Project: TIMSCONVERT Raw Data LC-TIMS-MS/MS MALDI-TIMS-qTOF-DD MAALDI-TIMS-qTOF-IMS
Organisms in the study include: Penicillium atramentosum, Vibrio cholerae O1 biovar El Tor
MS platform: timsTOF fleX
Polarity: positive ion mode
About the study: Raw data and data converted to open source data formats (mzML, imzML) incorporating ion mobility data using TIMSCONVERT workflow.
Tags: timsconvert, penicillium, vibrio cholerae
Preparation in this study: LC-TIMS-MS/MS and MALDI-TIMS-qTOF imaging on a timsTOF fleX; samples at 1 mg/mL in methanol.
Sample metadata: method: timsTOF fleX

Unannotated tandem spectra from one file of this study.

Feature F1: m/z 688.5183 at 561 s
>60% | 688.5208 / 688.5249
25-60% | 99.1198 / 117.0928 / 123.0824 / 133.0870 / 133.0888 / 177.1147 / 503.3138 / 671.4856 / 686.3869 / 688.5125
5-25% | 99.1183 / 133.0906 / 134.0915 / 134.0934 / 177.1189 / 221.1421 / 371.2339 / 501.0686 / 501.1005 / 503.3067 / 525.2410 / 626.0773 / 671.4938 / 671.5061 / 672.4933 / 688.5083

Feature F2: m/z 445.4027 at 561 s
>60% | 223.2078
25-60% | 223.2055 / 223.2102 / 223.2125
5-25% | 125.0962 / 125.0980 / 153.1304 / 154.1313 / 224.2123 / 224.2147
<5% | 95.0868 / 97.0633 / 97.0648 / 97.0664 / 107.0853 / 107.0869 / 111.0843 / 112.0858 / 126.1004 / 153.1323 / 167.1474 / 181.1607 / 224.2052 / 224.2100 / 224.2171 / 225.2144

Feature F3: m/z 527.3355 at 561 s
>60% | 436.2385
25-60% | 107.0493 / 186.0944 / 215.1253 / 223.2078 / 339.2972 / 344.1933 / 348.2097 / 348.2185 / 348.2215 / 349.1540 / 380.1717 / 436.2319 / 436.2418 / 448.1713 / 450.2848 / 473.2624 / 478.2810 / 509.4052 / 509.4158
5-25% | 168.1131 / 288.2002 / 306.1642 / 348.1478 / 437.2358 / 437.2424 / 437.2457 / 511.3151

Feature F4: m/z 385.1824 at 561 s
>60% | 385.1826 / 385.1857
25-60% | 385.1795
5-25% | 325.2039 / 341.2181 / 342.2230 / 344.2108 / 351.2980 / 360.2368
<5% | 173.0291

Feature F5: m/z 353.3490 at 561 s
>60% | 353.3536
25-60% | 263.2393 / 353.3506
5-25% | 98.0623 / 105.0735 / 107.0493 / 111.1192 / 129.0903 / 155.1079 / 191.1446 / 245.2315 / 263.2445 / 263.2496 / 281.2541 / 301.2539 / 307.1660 / 313.1858 / 329.1599 / 335.2574
<5% | 283.0219

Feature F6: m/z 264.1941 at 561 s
>60% | 120.0455 / 137.0483 / 152.0723 / 264.1966
5-25% | 120.0490 / 120.0698 / 121.0519 / 138.0491 / 153.0756
<5% | 153.1675

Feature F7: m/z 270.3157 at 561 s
>60% | 270.3191
25-60% | 270.3165
<5% | 102.1285 / 102.1301 / 137.1335 / 184.2108 / 187.2236 / 187.2279

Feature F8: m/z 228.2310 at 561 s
>60% | 228.2339
5-25% | 108.0473 / 226.2186

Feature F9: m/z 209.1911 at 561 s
>60% | 111.0826 / 209.1916
25-60% | 97.0664 / 105.0444 / 109.0632 / 111.0809 / 111.0843 / 153.1284 / 209.1939
5-25% | 107.0885
<5% | 97.0742 / 153.1343

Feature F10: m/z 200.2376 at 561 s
>60% | 200.2407
5-25% | 200.2385
<5% | 114.1278 / 116.1422 / 116.1439 / 116.1456 / 116.1473 / 117.1475

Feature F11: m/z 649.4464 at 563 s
>60% | 649.4503
25-60% | 649.4463 / 649.4543
5-25% | 125.0962 / 134.0934 / 195.1085 / 349.2780 / 376.1705 / 483.2671 / 490.1419 / 566.0864 / 571.4606 / 580.0681 / 597.9627 / 598.0052 / 632.4436 / 647.4543 / 649.4423
<5% | 605.0746 / 607.0626

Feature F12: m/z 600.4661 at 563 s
>60% | 600.4732
25-60% | 583.4451
5-25% | 133.0851 / 133.0888 / 133.0924 / 177.1147 / 584.4456 / 584.4570
<5% | 99.1198 / 100.1151 / 113.0617 / 134.0934 / 213.2220 / 257.2486 / 283.1761 / 301.2704 / 301.2786 / 309.1966 / 346.3074 / 371.2309 / 385.2695 / 415.2546 / 501.0439 / 508.3001 / 522.3043 / 558.1100 / 565.0829 / 585.4584

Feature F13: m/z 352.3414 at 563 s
>60% | 311.3148
25-60% | 156.9832 / 185.1621 / 311.3093 / 311.3120 / 311.3204 / 312.3194 / 329.3205 / 329.3291
5-25% | 99.0648 / 101.0803 / 119.0900 / 125.1351 / 127.0961 / 165.1654 / 231.2134 / 241.2414 / 255.2553 / 281.2673 / 330.3336 / 336.3259 / 352.3414
<5% | 99.0632 / 157.1595

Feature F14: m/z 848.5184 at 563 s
>60% | 105.0719
25-60% | 105.0703 / 848.5187
5-25% | 103.0745 / 105.0363 / 106.0754 / 121.0693 / 123.0789 / 133.0851 / 133.0870 / 133.0888 / 133.0906 / 133.0924 / 147.0823 / 147.0900 / 149.0976 / 177.1105 / 191.1075 / 199.1354 / 367.2288 / 373.2157 / 419.2864 / 478.3294 / 753.4634 / 754.4832 / 846.4761 / 848.5095 / 848.5141

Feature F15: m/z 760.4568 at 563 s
>60% | 105.0719 / 121.0693 / 760.4677
25-60% | 105.0800 / 121.0675 / 134.0915 / 147.1072 / 209.1207 / 213.1205 / 251.2066 / 256.1574 / 263.1906 / 346.8987 / 387.2541 / 469.9850 / 553.3677 / 597.3948 / 666.9316 / 689.2258 / 709.4727 / 736.9717 / 754.5049 / 758.2599 / 760.4634
5-25% | 99.0443 / 102.0694 / 113.0617 / 760.4590

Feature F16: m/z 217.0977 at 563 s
>60% | 111.0460 / 124.9672 / 129.0562 / 131.0837 / 156.0896 / 156.9654
25-60% | 158.9077

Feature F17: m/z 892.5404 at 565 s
>60% | 105.0703 / 105.0719
25-60% | 133.0870 / 892.5388 / 892.5529
5-25% | 101.0613 / 105.0784 / 117.0945 / 131.0873 / 131.0892 / 133.0906 / 133.0924 / 133.0943 / 147.0765 / 147.0823 / 159.0691 / 177.1105 / 241.2316 / 875.5349 / 876.5125 / 892.5294 / 892.5435 / 892.5482
<5% | 311.3762 / 733.8947 / 776.0255 / 876.5358 / 890.2081

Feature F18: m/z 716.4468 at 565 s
>60% | 105.0735 / 133.0851 / 446.2932 / 464.5605
25-60% | 129.0921 / 143.1078 / 147.1034 / 175.1328 / 181.1012 / 255.8894 / 278.2067 / 285.8656 / 287.6960 / 290.1753 / 293.1981 / 294.6882 / 370.9904 / 388.7607 / 403.7555 / 440.5265 / 500.8423 / 543.6674 / 548.7567 / 577.3842 / 711.2037 / 712.9411 / 716.4391 / 716.4560

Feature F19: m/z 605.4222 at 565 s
>60% | 605.4206 / 605.4245
25-60% | 189.0573 / 349.2957 / 587.4139 / 603.4858 / 605.4167 / 605.4284
5-25% | 95.0853 / 125.0008 / 306.1365 / 367.1773 / 387.1888 / 398.1011 / 399.2749 / 401.1623 / 411.3289 / 446.1463 / 524.2997 / 555.3285 / 563.1125 / 568.0620 / 571.4417 / 581.1075 / 583.0672 / 587.3679 / 603.4081 / 603.4819

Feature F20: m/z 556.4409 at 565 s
>60% | 539.4163 / 556.4425
25-60% | 539.4200 / 540.4224
5-25% | 99.1198 / 117.0911 / 117.0928 / 133.0888 / 133.0906 / 214.2270 / 257.2486 / 265.1632 / 301.2813 / 353.2169 / 371.2157 / 371.2309 / 431.3542 / 451.3652 / 539.4016 / 539.4236 / 539.4310 / 540.4187
<5% | 133.0851 / 309.1966 / 495.3897 / 539.4567 / 539.4677 / 541.4589

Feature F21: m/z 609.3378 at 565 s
>60% | 609.3424
5-25% | 609.3386 / 609.3463
<5% | 154.1117 / 175.1182 / 263.1676 / 336.9638 / 360.7318 / 366.7928 / 369.2210 / 387.2665

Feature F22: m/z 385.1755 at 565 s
>60% | 385.1795
5-25% | 103.0552 / 324.3297 / 341.2152 / 341.2181 / 341.2269 / 343.2148 / 361.2393 / 385.1733
<5% | 187.1155 / 325.3379 / 343.2294

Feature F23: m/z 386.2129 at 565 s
>60% | 386.2099
25-60% | 109.0286 / 125.0626 / 386.2130 / 386.2161
5-25% | 109.0302 / 111.0460 / 121.0710 / 127.0462 / 183.0287 / 200.2385 / 201.0421 / 211.2031 / 228.1312 / 256.1574 / 257.1017 / 290.2965 / 303.1412 / 323.2633 / 333.2812 / 341.2240 / 345.1497 / 351.2921 / 367.2288
<5% | 130.9879 / 347.1313 / 358.2360

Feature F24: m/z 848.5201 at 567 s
>60% | 105.0719 / 848.5141 / 848.5187
25-60% | 105.0671 / 105.0687 / 105.0735 / 105.0752 / 123.0806 / 124.0837 / 131.0711 / 133.0870 / 133.0888 / 177.1105 / 347.2814 / 742.2363 / 756.9941 / 848.5095 / 848.5233 / 848.5280
5-25% | 101.0613 / 105.0703 / 119.0520 / 121.0658 / 129.0580 / 133.0906 / 135.0797 / 147.0823 / 686.4532

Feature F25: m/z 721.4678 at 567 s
>60% | 721.4771
25-60% | 102.0710 / 104.0442 / 124.0802 / 598.0361 / 719.5683 / 721.4728
5-25% | 105.0347 / 121.0658 / 133.0906 / 143.0662 / 172.1302 / 351.7365 / 383.2529 / 399.2781 / 440.2314 / 503.0976 / 562.0518 / 591.0695 / 619.6133 / 630.9423 / 633.0160 / 644.4863 / 666.9316 / 669.4193 / 719.5386 / 721.4644 / 721.4686

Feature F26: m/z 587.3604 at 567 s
>60% | 177.1294 / 207.1055 / 263.1676
25-60% | 121.0675
5-25% | 163.0782 / 264.1709 / 475.2343 / 476.2372
<5% | 95.0899 / 103.0424 / 164.0786 / 178.1361 / 208.1073 / 219.1374 / 263.1266 / 263.1983 / 265.1735 / 313.1634 / 365.2087 / 386.1726 / 451.2913 / 523.1931 / 531.3029

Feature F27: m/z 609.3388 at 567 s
>60% | 609.3424
25-60% | 609.3463
5-25% | 609.3386
<5% | 163.0761 / 165.0821 / 177.1315 / 182.1255 / 209.1070 / 230.1358 / 242.1455 / 348.2008 / 606.8484

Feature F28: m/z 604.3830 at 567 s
>60% | 177.1294 / 604.3868
25-60% | 263.1676
5-25% | 121.0658 / 163.0802 / 178.1319 / 207.1032 / 264.1709 / 475.2343 / 531.2956
<5% | 122.0711 / 133.0888 / 164.0806 / 208.1096 / 219.1398 / 476.2407 / 532.3051 / 587.3488 / 587.3641 / 588.3641

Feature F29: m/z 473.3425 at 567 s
>60% | 473.3448
25-60% | 473.3483
5-25% | 473.3414
<5% | 127.1157 / 163.0439 / 315.1829 / 337.1814 / 367.1773 / 391.1072 / 405.1665 / 427.1895 / 433.1316 / 455.2984

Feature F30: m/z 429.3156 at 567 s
>60% | 429.3217
25-60% | 429.3185
5-25% | 429.3152
<5% | 110.9760 / 137.0594 / 253.1439 / 271.1486 / 271.1564 / 281.1454 / 341.2065 / 366.3148 / 387.1857 / 387.2012 / 393.3136 / 411.2199 / 412.2492

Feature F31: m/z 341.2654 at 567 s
>60% | 341.2677
<5% | 105.0703 / 131.0892 / 268.2317 / 325.2381

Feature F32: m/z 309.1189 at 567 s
>60% | 109.0682 / 117.0996 / 137.0594 / 206.1560 / 214.0720 / 225.9003
25-60% | 101.0613 / 113.0314 / 124.9708 / 143.0606 / 184.8333 / 201.0847 / 202.8453 / 225.8623 / 226.8132 / 267.0218
5-25% | 251.8407

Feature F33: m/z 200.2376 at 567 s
>60% | 200.2385 / 200.2407
5-25% | 116.1439 / 116.1456 / 200.2363
<5% | 114.1312 / 116.0179

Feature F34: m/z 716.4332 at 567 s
>60% | 133.0870 / 716.4433
25-60% | 102.0678 / 105.0719 / 105.0735 / 118.0523 / 124.0837 / 125.0856 / 129.0723 / 131.0910 / 133.0888 / 133.0924 / 147.0842 / 177.1147 / 177.1168 / 206.1310 / 206.1355 / 243.1769 / 297.1946 / 320.8755 / 434.0398 / 439.9728 / 486.2662 / 501.0793 / 519.5956 / 700.4225 / 716.4306 / 716.4348

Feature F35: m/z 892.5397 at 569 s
>60% | 105.0703 / 131.0729 / 892.5388
25-60% | 105.0638 / 105.0719 / 105.0735 / 109.0764 / 131.0855 / 131.0892 / 133.0870 / 181.1054 / 892.5341 / 892.5482
5-25% | 121.0640 / 131.0928 / 133.0888 / 147.0784 / 175.1015 / 225.1314 / 225.1361 / 785.1249 / 795.5426 / 795.5515 / 855.3867 / 857.4910 / 890.4910 / 892.5294 / 892.5435

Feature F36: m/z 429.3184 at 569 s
>60% | 429.3185 / 429.3217
5-25% | 177.1652 / 333.3014 / 365.1573
<5% | 107.0853 / 151.0218 / 254.1431 / 271.1590

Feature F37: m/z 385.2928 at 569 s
>60% | 385.2943 / 385.2974
25-60% | 385.2912
<5% | 349.3046

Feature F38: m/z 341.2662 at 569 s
>60% | 341.2677 / 341.2707
5-25% | 121.1058
<5% | 107.0493

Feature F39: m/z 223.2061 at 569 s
>60% | 223.2078
5-25% | 107.0902 / 111.0809 / 123.0824 / 123.0841 / 123.1157 / 139.1114 / 153.1304 / 163.1528 / 181.1607 / 186.8281 / 193.1599 / 205.1950 / 223.2055
<5% | 98.0685 / 105.0719 / 105.0735 / 125.0980 / 153.1226 / 153.1284 / 153.1323 / 181.1586

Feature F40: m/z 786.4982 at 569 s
>60% | 133.0870
25-60% | 101.0613 / 102.0678 / 102.0694 / 105.0719 / 117.0449 / 117.0928 / 133.0851 / 133.0888 / 133.0906 / 172.8462 / 177.1147 / 251.1465 / 326.1907 / 395.2748 / 719.1783
5-25% | 124.0855 / 126.1022 / 134.0897 / 175.1161 / 267.1768 / 329.2115 / 355.2305 / 549.8678 / 686.9252 / 732.4955 / 775.2596 / 784.5184

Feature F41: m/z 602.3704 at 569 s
>60% | 217.1256
25-60% | 217.1233
5-25% | 161.0604 / 161.0624 / 162.0687 / 178.1340 / 217.1279 / 218.1233 / 218.1303 / 261.1488 / 261.1539 / 322.2441 / 474.1600 / 519.0770 / 529.2759 / 529.2796 / 530.2871 / 583.4374 / 585.3398 / 585.3475 / 585.3513 / 586.3420 / 586.3496 / 586.3649 / 587.3564 / 587.3602 / 587.3832 / 602.3722

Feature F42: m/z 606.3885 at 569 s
>60% | 177.1294 / 604.3868
25-60% | 163.0782 / 531.2993
5-25% | 121.0658 / 133.0870 / 178.1340 / 207.1032 / 219.1398 / 263.1676 / 264.1709 / 424.6848 / 475.2343 / 532.3014 / 587.3641 / 606.3970

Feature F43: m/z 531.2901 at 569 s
>60% | 121.0675
25-60% | 121.0658 / 177.1294 / 177.1315 / 207.0986 / 207.1055 / 207.1077 / 263.1650
5-25% | 121.0693 / 122.0676 / 122.0694 / 122.0711 / 130.1590 / 143.0719 / 161.0985 / 163.0782 / 177.1252 / 179.1373 / 207.1009 / 207.1032 / 263.1573 / 263.1676 / 263.1701 / 264.1657 / 349.1835 / 448.0208 / 476.2338 / 512.3912

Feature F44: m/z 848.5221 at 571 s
>60% | 133.0888
25-60% | 103.0761 / 105.0687 / 105.0703 / 106.0754 / 124.0820 / 129.0957 / 134.0897 / 147.1034 / 147.1072 / 251.1415 / 361.2483 / 449.3999 / 643.3995 / 832.4840 / 848.5095 / 848.5141 / 848.5187 / 848.5233
5-25% | 121.0658 / 133.0870 / 134.0915 / 175.0973 / 220.1046 / 327.2104 / 434.1781 / 749.4651 / 846.5635

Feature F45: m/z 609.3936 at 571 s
>60% | 101.0629 / 177.1315 / 241.1604 / 434.7644 / 436.2880 / 459.6687 / 568.1638 / 604.3790 / 604.3868 / 605.9962
25-60% | 133.0888 / 193.0523 / 271.1876 / 280.9176 / 299.8677 / 306.1974 / 330.8795 / 342.9864 / 361.7470 / 379.7650 / 386.7256 / 386.9276 / 428.2910 / 442.7682 / 463.5630 / 470.7801 / 577.0994 / 598.1714

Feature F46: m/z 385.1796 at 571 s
>60% | 385.1795 / 385.1826
25-60% | 385.1765
5-25% | 98.0669 / 119.0503 / 126.9251 / 159.1149 / 171.1178 / 268.1411 / 321.3200 / 341.2181 / 343.2206
<5% | 135.0852 / 349.2780

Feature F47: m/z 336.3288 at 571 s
>60% | 95.0868 / 319.2866 / 319.3007
25-60% | 95.0884 / 96.0895 / 97.1006 / 107.0934 / 109.1028 / 110.0689 / 110.1104 / 119.0865 / 121.1040 / 126.0933 / 133.0851 / 134.0897 / 135.1182 / 142.1246 / 142.1265 / 143.1192 / 175.1475 / 196.1717 / 205.1973 / 212.2010 / 301.2896 / 301.2923 / 319.2894 / 319.2979 / 319.3035

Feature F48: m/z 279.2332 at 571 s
>60% | 149.0263 / 149.0282
25-60% | 108.0900 / 121.0310 / 121.0327 / 149.0243 / 150.0292 / 155.0882 / 245.2315
5-25% | 116.0639 / 121.0293 / 135.1182 / 149.0301 / 197.1556 / 243.2114 / 261.2254 / 263.2342 / 263.2419 / 279.2303
<5% | 111.0426

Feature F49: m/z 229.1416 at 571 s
>60% | 229.1444
25-60% | 122.9474 / 123.1140 / 153.0795 / 166.0663 / 175.1119 / 181.9400 / 211.1366
5-25% | 109.0731

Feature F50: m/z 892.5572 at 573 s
>60% | 105.0703
25-60% | 105.0719 / 133.0888 / 892.5482
5-25% | 105.0687 / 131.0747 / 133.0870 / 133.0906 / 147.0842 / 149.0899 / 149.0976 / 175.0973 / 225.1266 / 225.1314 / 255.1644 / 267.1871 / 373.2248 / 402.2391 / 417.2406 / 417.2439 / 453.0622 / 771.4408 / 890.5051 / 892.5577 / 892.5624 / 892.5671
<5% | 567.1359 / 747.9992

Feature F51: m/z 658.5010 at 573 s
>60% | 99.1183 / 177.1147
25-60% | 113.1373 / 177.1210 / 348.1743 / 459.2826 / 459.2927 / 469.3138 / 584.3424 / 618.2059 / 641.4810 / 641.4930 / 642.4940 / 656.3753 / 658.4944 / 658.5066 / 658.5106
5-25% | 369.1907 / 465.3373 / 553.0332 / 612.7917 / 619.9871 / 643.4597
